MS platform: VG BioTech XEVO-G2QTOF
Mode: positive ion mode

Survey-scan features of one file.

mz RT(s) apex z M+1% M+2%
549.204 346 5.3e2 - - -
574.266 347 9.3e2 - - -
475.182 347 6.7e2 - - -
465.202 347 6.2e2 - - -
546.237 347 8.3e2 - - -
673.222 347 4.9e2 - - -
579.187 347 4.6e2 - - -
465.187 347 9.6e2 1 29 -
467.208 347 9.1e2 - - -
449.200 347 5.0e2 - - -
672.224 347 7.0e2 - - -
579.196 347 4.7e2 - - -
449.231 348 1.0e3 1 25 22
475.174 348 7.2e2 - - -
449.190 348 4.7e2 - - -
431.227 348 8.5e2 - - -
1125.397 348 5.2e2 - - -
530.212 348 1.5e3 - - -
639.184 348 8.8e2 - - -
465.195 348 6.9e2 - - -
640.190 348 6.7e2 - - -
691.235 348 5.4e2 - - -
541.223 349 8.2e2 - - -
674.221 349 1.1e3 - - -
674.229 349 1.5e3 1 32 -
621.180 349 1.5e3 - - -
532.210 349 6.7e2 - - -
675.226 349 7.7e2 - - -
513.198 349 6.0e2 - - -
632.287 349 5.2e2 - - -
1040.397 349 7.3e2 - - -
599.210 349 4.9e2 - - -
523.214 349 5.1e2 - - -
570.233 349 4.6e2 - - -
630.269 350 6.0e2 - - -
612.174 350 1.3e3 - - -
563.196 350 1.3e3 - - -
497.247 350 6.2e2 - - -
1022.367 350 5.0e2 - - -
612.166 351 1.4e3 - - -
